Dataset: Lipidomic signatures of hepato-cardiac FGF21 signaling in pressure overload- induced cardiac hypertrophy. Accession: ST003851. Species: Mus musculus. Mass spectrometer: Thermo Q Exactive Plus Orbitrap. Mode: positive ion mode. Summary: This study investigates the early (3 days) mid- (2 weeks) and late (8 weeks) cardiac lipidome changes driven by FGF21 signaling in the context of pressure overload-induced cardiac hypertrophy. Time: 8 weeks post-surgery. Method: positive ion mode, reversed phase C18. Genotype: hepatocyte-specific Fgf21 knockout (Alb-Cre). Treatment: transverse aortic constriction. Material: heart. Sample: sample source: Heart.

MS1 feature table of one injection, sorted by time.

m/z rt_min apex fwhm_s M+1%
251.1390 7.16 5.8e5 76 -
220.1334 7.16 5.8e5 59 -
162.1124 7.16 5.5e5 32 -
320.2332 7.16 5.4e5 47 -
314.2226 7.16 5.3e5 46 -
261.2154 7.16 5.1e5 59 -
276.1707 7.16 4.8e5 51 -
321.2537 7.16 4.6e5 21 -
219.1605 7.19 9.4e5 65 -
298.2488 7.19 7.4e5 61 -
295.2128 7.19 7.2e5 61 -
271.2016 7.19 6.7e5 28 -
269.1971 7.19 6.5e5 57 -
277.1547 7.19 6.4e5 96 -
800.7256 7.19 5.4e5 23 -
857.6391 7.22 1.2e6 8 -
274.1913 7.22 8.6e5 63 -
627.5355 7.22 6.9e5 8 -
225.1235 7.22 5.2e5 63 -
252.1819 7.22 5.0e5 40 -
238.1074 7.25 5.2e5 32 -
237.1235 7.25 4.7e5 38 -
280.2132 7.29 1.0e6 63 -
244.1657 7.29 8.1e5 65 -
718.5758 7.29 7.7e5 23 -
274.2277 7.29 6.6e5 63 -
309.2284 7.29 6.2e5 65 -
227.1866 7.32 1.2e6 61 -
246.1602 7.32 1.1e6 63 -
192.1232 7.32 7.5e5 67 -
176.0708 7.32 6.0e5 94 -
294.2652 7.32 5.5e5 25 -
269.1761 7.32 5.4e5 57 -
309.2171 7.32 4.4e5 31 -
240.2070 7.35 1.2e6 63 -
260.1758 7.35 1.0e6 61 -
210.1683 7.35 8.4e5 103 -
200.1396 7.35 8.1e5 51 -
283.2128 7.35 6.2e5 43 -
283.1652 7.35 6.0e5 61 -
209.1762 7.35 5.2e5 38 -
207.1129 7.35 5.2e5 67 -
234.1966 7.38 1.2e6 63 -
177.1467 7.38 1.1e6 67 -
194.1542 7.38 1.1e6 67 -
306.2176 7.38 1.1e6 61 -
294.2175 7.38 1.1e6 65 -
229.1911 7.38 9.0e5 65 -
183.1212 7.38 5.7e5 29 -
244.2019 7.38 5.3e5 13 -
243.1857 7.38 5.1e5 63 -
157.1700 7.38 5.0e5 61 -
322.2125 7.38 4.9e5 15 -
165.1024 7.41 1.2e6 65 -
254.2226 7.41 1.1e6 65 -
225.2073 7.41 1.1e6 59 -
195.1130 7.41 1.0e6 79 -
264.1706 7.41 9.2e5 65 -
230.1501 7.41 7.9e5 38 -
814.5602 7.41 7.9e5 17 -
292.2020 7.41 7.8e5 69 -
267.2066 7.41 7.4e5 105 -
284.2443 7.41 6.4e5 61 -
881.6407 7.41 6.1e5 7 -
303.2543 7.41 5.8e5 63 -
300.2070 7.41 5.6e5 76 -
296.2331 7.41 5.2e5 67 -
185.2013 7.41 5.1e5 47 -
161.1156 7.41 4.4e5 17 -
213.1235 7.41 4.2e5 11 -
186.1239 7.44 1.2e6 44 -
191.1395 7.44 8.9e5 63 -
254.1863 7.44 8.8e5 63 -
770.5982 7.44 8.6e5 17 -
293.2446 7.44 5.1e5 21 -
304.2383 7.44 5.1e5 19 -
271.1652 7.44 5.0e5 36 -
340.3938 7.44 4.9e5 11 -
208.1697 7.44 4.9e5 145 -
291.2067 7.44 4.8e5 26 -
283.2379 7.44 4.8e5 21 -
295.2015 7.47 7.9e5 65 -
160.0758 7.47 6.5e5 105 -
169.0973 7.47 6.5e5 76 -
591.5355 7.47 6.0e5 10 -
792.5704 7.47 5.7e5 13 -
289.2022 7.47 5.7e5 43 -
275.2118 7.47 5.6e5 79 -
266.1387 7.47 5.5e5 23 -
220.1526 7.47 5.2e5 71 -
262.1994 7.47 5.1e5 21 -
268.2382 7.47 4.4e5 15 -
308.2331 7.50 1.2e6 61 -
297.1808 7.50 8.1e5 63 -
190.1593 7.50 6.1e5 96 -
250.1550 7.50 4.9e5 76 -
291.2542 7.50 4.7e5 21 -
180.1133 7.54 5.4e5 49 -
245.1941 7.54 4.6e5 23 -
385.2737 7.57 8.3e5 10 -
